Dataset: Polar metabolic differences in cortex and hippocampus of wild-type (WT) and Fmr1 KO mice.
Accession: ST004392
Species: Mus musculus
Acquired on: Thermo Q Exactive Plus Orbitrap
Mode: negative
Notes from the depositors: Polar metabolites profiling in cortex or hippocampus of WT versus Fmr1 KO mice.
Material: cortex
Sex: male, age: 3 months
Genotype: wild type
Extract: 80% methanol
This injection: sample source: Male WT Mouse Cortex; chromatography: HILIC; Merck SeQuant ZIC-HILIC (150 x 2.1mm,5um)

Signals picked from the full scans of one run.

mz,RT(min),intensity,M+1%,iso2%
96.055,4.24,8.4e4,-,-
213.089,4.24,8.1e4,-,-
134.071,4.24,7.6e4,-,-
486.204,4.24,7.1e4,28,-
158.045,4.24,7.1e4,-,-
238.108,4.24,7.0e4,-,-
184.062,4.24,7.0e4,-,-
202.073,4.24,6.9e4,-,-
161.082,4.24,6.7e4,-,-
138.066,4.24,6.7e4,-,-
133.040,4.24,6.3e4,-,-
173.046,4.24,6.3e4,-,-
210.078,4.24,6.1e4,-,-
190.073,4.24,6.1e4,-,-
116.024,4.24,5.7e4,-,-
196.062,4.24,5.5e4,-,-
164.046,4.24,5.3e4,-,-
119.024,4.24,5.3e4,-,-
378.123,4.24,5.2e4,16,-
97.039,4.24,5.0e4,-,-
216.089,4.24,4.6e4,-,-
164.082,4.24,4.4e4,-,-
466.102,4.24,4.3e4,-,-
203.093,4.24,4.3e4,-,-
243.099,4.24,4.2e4,-,-
456.131,4.24,4.8e4,-,-
76.969,4.26,3.8e5,-,-
134.041,4.26,2.4e5,-,-
493.186,4.26,2.0e5,21,-
134.042,4.26,2.0e5,-,-
492.190,4.26,5.4e4,-,-
292.086,4.26,4.2e4,-,-
139.006,4.29,6.2e4,-,-
325.108,4.29,6.1e4,22,-
134.097,4.29,5.6e4,-,-
146.081,4.31,1.8e5,-,-
223.076,4.31,8.2e4,-,-
134.058,4.31,4.3e4,-,-
328.064,4.32,7.5e4,-,-
103.039,4.34,2.9e5,-,-
189.033,4.34,1.8e5,-,-
329.085,4.34,1.1e5,-,-
281.099,4.34,7.6e4,-,-
182.988,4.34,3.8e4,-,-
237.055,4.36,8.2e4,-,-
201.088,4.36,4.5e4,-,-
805.382,4.36,4.4e4,-,-
507.183,4.36,4.9e4,-,-
208.028,4.38,9.7e4,-,-
155.045,4.38,7.5e4,-,-
104.016,4.38,5.3e4,-,-
219.101,4.41,4.1e4,-,-
437.214,4.41,2.3e5,25,-
110.999,4.43,6.8e4,-,-
344.146,4.43,6.2e4,-,-
108.038,4.43,3.8e4,-,-
400.055,4.44,7.2e4,-,-
322.077,4.46,2.0e5,-,-
445.200,4.46,6.4e4,20,-
249.055,4.48,2.6e5,-,-
321.081,4.48,5.9e4,-,-
119.024,4.48,3.7e4,-,-
240.085,4.48,1.1e5,-,-
215.067,4.50,6.7e4,-,-
244.100,4.50,4.9e4,24,-
213.089,4.55,6.0e4,-,-
174.077,4.55,4.8e4,-,-
161.082,4.55,4.2e4,-,-
150.030,4.55,4.0e4,-,-
83.024,4.58,4.0e5,-,-
88.039,4.58,3.9e5,-,-
110.975,4.58,2.5e5,-,-
91.029,4.58,2.4e5,-,-
131.035,4.58,2.1e5,-,-
148.051,4.58,1.8e5,-,-
73.028,4.58,1.6e5,-,-
136.050,4.58,1.3e5,-,-
133.051,4.58,1.3e5,-,-
122.035,4.58,1.1e5,-,-
175.062,4.58,1.1e5,-,-
162.066,4.58,1.0e5,-,-
124.050,4.58,9.8e4,-,-
187.062,4.58,6.5e4,-,-
108.055,4.58,5.8e4,-,-
216.088,4.58,5.7e4,-,-
160.051,4.58,5.6e4,-,-
133.040,4.58,5.5e4,-,-
161.046,4.58,5.0e4,-,-
137.060,4.58,4.7e4,-,-
116.024,4.58,4.3e4,-,-
200.093,4.58,4.1e4,-,-
251.079,4.58,4.1e4,-,-
164.046,4.58,4.0e4,-,-
96.008,4.58,3.8e4,-,-
221.030,4.60,7.0e4,-,-
164.057,4.60,4.0e4,-,-
198.954,4.62,4.5e4,-,-
188.056,4.65,8.5e4,-,-
166.009,4.65,4.9e4,-,-
73.028,4.67,1.5e5,-,-
167.001,4.67,1.2e5,-,-
470.159,4.67,6.7e4,25,-
144.029,4.67,5.5e4,-,-
518.145,4.68,6.3e4,22,-
112.022,4.70,2.1e5,-,-
484.155,4.70,4.2e4,23,-
167.016,4.72,6.8e4,-,-
162.957,4.74,3.9e4,-,-
121.028,4.77,2.5e5,-,-
166.010,4.77,1.0e5,-,-
145.051,4.79,4.1e5,-,-
91.029,4.79,2.9e5,-,-
133.051,4.79,1.6e5,-,-
190.017,4.79,1.3e5,-,-
167.017,4.79,9.5e4,-,-
138.066,4.79,7.2e4,-,-
96.055,4.79,7.0e4,-,-
114.018,4.79,6.6e4,-,-
79.956,4.79,6.5e4,-,-
112.039,4.79,5.8e4,-,-
139.050,4.79,5.2e4,-,-
100.039,4.79,5.1e4,-,-
124.006,4.79,5.0e4,-,-
152.046,4.79,4.4e4,-,-
305.037,4.80,6.1e4,-,-
408.141,4.82,4.2e5,21,-
306.058,4.82,3.3e5,-,-
148.051,4.82,2.3e5,-,-
82.028,4.82,2.2e5,-,-
131.035,4.82,2.1e5,-,-
134.035,4.82,2.0e5,-,-
163.062,4.82,1.7e5,-,-
122.035,4.82,1.6e5,-,-
159.067,4.82,1.5e5,-,-
81.044,4.82,1.4e5,-,-
108.019,4.82,1.4e5,-,-
107.024,4.82,1.1e5,-,-
110.035,4.82,9.3e4,-,-
149.046,4.82,9.0e4,-,-
95.024,4.82,8.5e4,-,-
172.062,4.82,8.0e4,-,-
198.078,4.82,7.7e4,-,-
190.072,4.82,7.2e4,-,-
281.018,4.82,6.5e4,9,-
184.062,4.82,6.4e4,-,-
434.088,4.82,6.3e4,-,-
173.046,4.82,6.0e4,-,-
146.035,4.82,5.7e4,-,-
210.078,4.82,5.5e4,-,-
200.093,4.82,5.3e4,-,-
119.024,4.82,5.3e4,-,-
134.071,4.82,5.2e4,-,-
111.055,4.82,5.1e4,-,-
99.019,4.82,4.9e4,-,-
165.077,4.82,4.7e4,-,-
135.055,4.82,4.6e4,-,-
111.008,4.82,4.3e4,-,-
123.019,4.82,3.8e4,-,-
130.050,4.84,2.6e5,-,-
147.044,4.84,2.3e5,-,-
111.014,4.84,6.5e4,-,-
569.254,4.84,6.5e4,-,-
169.061,4.84,6.4e4,-,-
103.998,4.84,6.1e4,-,-
107.049,4.84,5.9e4,-,-
430.123,4.84,5.5e4,-,-
245.067,4.84,4.6e4,-,-
135.044,4.86,2.5e5,-,-
180.033,4.86,2.2e5,-,-
110.024,4.86,1.4e5,-,-
152.034,4.86,5.5e4,-,-
489.137,4.86,4.1e4,-,-
432.070,4.86,3.9e4,-,-
265.044,4.89,3.7e5,-,-
509.114,4.89,2.3e5,20,4
142.050,4.89,1.2e5,-,-
156.066,4.89,1.0e5,-,-
166.010,4.89,8.5e4,-,-
112.016,4.89,7.8e4,-,-
531.097,4.89,7.5e4,-,-
555.239,4.89,6.1e4,-,-
591.106,4.89,5.1e4,-,-
443.075,4.89,5.0e4,-,-
161.008,4.89,4.9e4,-,-
119.049,4.89,4.7e4,-,-
140.034,4.89,4.0e4,-,-
122.024,4.89,3.9e4,-,-
124.039,4.89,3.6e4,-,-
163.039,4.91,1.8e5,-,-
454.150,4.91,1.1e5,-,-
106.980,4.91,9.1e4,-,-
82.953,4.91,7.6e4,-,-
179.016,4.91,5.8e4,-,-
116.024,4.91,5.2e4,-,-
161.082,4.91,5.0e4,-,-
183.067,4.91,4.5e4,-,-
175.012,4.91,4.4e4,-,-
494.122,4.92,2.7e5,-,-
307.062,4.92,3.9e4,-,-
189.003,4.94,1.4e5,-,-
433.106,4.94,1.4e5,-,-
111.023,4.94,7.5e4,-,-
79.956,4.94,7.0e4,-,-
111.023,4.94,6.6e4,-,-
202.073,4.94,6.1e4,-,-
432.108,4.94,4.7e4,-,-
201.077,4.94,4.3e4,-,-
266.048,4.94,4.3e4,-,-
174.066,4.94,4.0e4,-,-
84.008,4.94,3.9e4,-,-
433.074,4.94,3.8e4,-,-
212.094,4.94,3.8e4,-,-
327.085,4.94,5.6e4,-,-
525.088,4.94,5.1e4,-,-
422.088,4.96,1.3e5,-,-
140.071,4.96,4.4e4,-,-
183.054,4.96,4.2e4,-,-
89.020,4.98,1.2e5,-,-
200.056,4.98,1.1e5,-,-
245.078,4.98,1.1e5,-,-
481.194,4.98,7.2e4,-,-
199.999,4.98,4.1e4,-,-
150.022,5.01,7.5e4,-,-
341.039,5.01,4.2e4,-,-
278.072,5.01,5.0e4,-,-
279.068,5.03,2.1e5,12,-
179.017,5.03,8.4e4,-,-
96.976,5.03,5.8e4,-,-
342.083,5.04,1.5e5,18,-
340.084,5.06,3.3e5,-,-
328.046,5.06,1.2e5,-,-
71.012,5.06,1.1e5,-,-
229.052,5.06,7.1e4,-,-
423.065,5.06,5.5e4,-,-
401.083,5.08,2.1e5,19,-
201.057,5.08,1.4e5,-,-
425.014,5.08,9.1e4,-,-
96.968,5.08,5.0e4,-,-
151.039,5.08,4.5e4,-,-
417.057,5.08,3.9e4,21,-
111.008,5.08,3.9e4,-,-
404.131,5.08,1.3e5,-,-
103.039,5.10,3.3e5,-,-
437.068,5.10,1.5e5,19,-
100.984,5.10,4.0e4,-,-
200.061,5.10,3.7e4,-,-
333.094,5.11,5.8e4,-,-
136.033,5.13,3.6e5,-,-
89.014,5.13,1.3e5,-,-
143.070,5.13,7.3e4,-,-
343.096,5.13,4.6e4,-,-
379.101,5.15,3.6e5,17,2
74.023,5.15,1.3e5,-,-
197.005,5.15,6.9e4,-,-
105.045,5.18,4.1e5,-,-
148.051,5.18,4.0e5,-,-
134.035,5.18,3.9e5,-,-
118.040,5.18,3.8e5,-,-
136.051,5.18,3.5e5,-,-
159.067,5.18,3.2e5,-,-
121.040,5.18,3.1e5,-,-
163.062,5.18,2.8e5,-,-
90.008,5.18,2.8e5,-,-
122.035,5.18,2.7e5,-,-
147.067,5.18,2.6e5,-,-
123.055,5.18,2.5e5,-,-
150.066,5.18,2.4e5,-,-
175.062,5.18,2.4e5,-,-
162.066,5.18,2.3e5,-,-
186.078,5.18,2.2e5,-,-
144.056,5.18,2.1e5,-,-
173.082,5.18,1.8e5,-,-
172.062,5.18,1.8e5,-,-
82.040,5.18,1.7e5,-,-
146.071,5.18,1.7e5,-,-
149.046,5.18,1.7e5,-,-
177.077,5.18,1.6e5,-,-
187.062,5.18,1.6e5,-,-
189.077,5.18,1.5e5,-,-
81.045,5.18,1.5e5,-,-
124.050,5.18,1.5e5,-,-
173.046,5.18,1.4e5,-,-
93.008,5.18,1.4e5,-,-
110.035,5.18,1.2e5,-,-
225.089,5.18,1.2e5,-,-
213.089,5.18,1.2e5,-,-
202.073,5.18,1.1e5,-,-
161.046,5.18,1.0e5,-,-
213.078,5.18,9.1e4,-,-
95.024,5.18,9.1e4,-,-
228.089,5.18,8.8e4,-,-
237.089,5.18,8.7e4,-,-
226.083,5.18,7.1e4,-,-
201.077,5.18,6.9e4,-,-
230.104,5.18,6.3e4,-,-
251.105,5.18,5.9e4,-,-
243.100,5.18,5.8e4,-,-
239.105,5.18,5.6e4,-,-
241.084,5.18,5.5e4,-,-
226.073,5.18,5.5e4,-,-
281.115,5.18,5.4e4,-,-
224.094,5.18,5.3e4,-,-
253.084,5.18,5.1e4,-,-
255.100,5.18,4.8e4,-,-
436.072,5.18,4.7e4,-,-
229.083,5.18,4.5e4,-,-
199.037,5.18,4.4e4,-,-
227.104,5.18,4.2e4,-,-
252.101,5.18,4.0e4,-,-
267.100,5.18,3.9e4,-,-
266.116,5.18,3.9e4,-,-
257.116,5.18,3.8e4,-,-
226.109,5.18,3.6e4,-,-
124.039,5.18,3.6e4,-,-
71.012,5.20,2.3e5,-,-
315.034,5.20,1.4e5,-,-
331.008,5.20,5.1e4,-,-
161.064,5.20,4.5e4,-,-
302.105,5.20,3.8e4,-,-
187.124,5.20,3.7e4,-,-
91.039,5.22,3.6e5,-,-
350.109,5.22,1.9e5,15,-
136.027,5.22,1.6e5,-,-
258.079,5.22,1.1e5,-,-
173.092,5.22,6.3e4,-,-
75.007,5.22,5.9e4,-,-
165.018,5.22,5.0e4,-,-
451.073,5.22,4.3e4,-,-
137.060,5.22,3.8e4,-,-
115.039,5.25,4.8e4,-,-
117.035,5.25,4.6e4,-,-
247.039,5.25,4.6e4,-,-
202.108,5.25,3.6e4,-,-
281.126,5.25,5.4e4,11,-
89.014,5.27,2.7e5,-,-
172.986,5.27,1.1e5,-,-
309.026,5.27,7.4e4,31,31
244.130,5.27,6.0e4,-,-
337.016,5.27,5.2e4,-,-
496.168,5.27,3.7e4,17,-
121.028,5.29,2.8e5,-,-
190.060,5.29,1.4e5,-,-
187.032,5.32,2.4e5,-,-
223.039,5.32,2.1e5,-,-
203.103,5.32,1.9e5,-,-
346.119,5.32,8.9e4,29,-
187.068,5.32,8.8e4,-,-
267.110,5.32,7.8e4,-,-
329.037,5.32,6.8e4,-,-
186.958,5.32,6.5e4,-,-
213.008,5.32,5.0e4,-,-
258.921,5.32,4.5e4,-,-
223.028,5.32,4.4e4,-,-
459.222,5.32,4.0e4,-,-
145.051,5.34,3.5e5,-,-
148.051,5.34,2.5e5,-,-
91.029,5.34,2.3e5,-,-
134.035,5.34,2.1e5,-,-
150.066,5.34,2.1e5,-,-
159.066,5.34,2.0e5,-,-
120.055,5.34,2.0e5,-,-
105.045,5.34,1.8e5,-,-
136.051,5.34,1.6e5,-,-
342.567,5.34,1.1e5,-,-
217.035,5.34,1.1e5,-,-
225.089,5.34,8.6e4,-,-
289.986,5.34,8.1e4,-,-
360.072,5.34,6.5e4,35,-
242.104,5.34,5.4e4,-,-
223.009,5.34,5.1e4,-,-
211.008,5.34,5.1e4,-,-
330.131,5.34,4.8e4,-,-
189.131,5.34,4.6e4,-,-
318.082,5.34,4.0e4,-,-
241.084,5.34,3.6e4,-,-
192.997,5.37,3.9e5,-,-
71.012,5.37,3.3e5,-,-
88.997,5.37,2.8e5,-,-
89.031,5.37,2.1e5,-,-
387.077,5.37,5.6e4,-,-
206.163,5.37,5.6e4,-,-
138.019,5.37,4.4e4,-,-
343.069,5.37,3.8e4,-,-
115.020,5.39,3.7e5,-,-
686.142,5.39,2.0e5,27,12
287.990,5.39,1.7e5,-,-
90.029,5.39,1.6e5,-,-
271.975,5.39,1.4e5,29,-
291.090,5.39,1.3e5,17,-
114.023,5.39,1.1e5,-,-
290.983,5.39,6.3e4,-,-
222.016,5.39,5.9e4,-,-
133.030,5.39,5.8e4,-,-
226.968,5.39,5.5e4,-,-
366.963,5.39,3.9e4,-,-
245.047,5.39,3.8e4,-,-
225.186,5.39,3.7e4,-,-
121.028,5.41,2.9e5,-,-
269.979,5.41,2.6e5,-,-
192.001,5.41,1.5e5,-,-
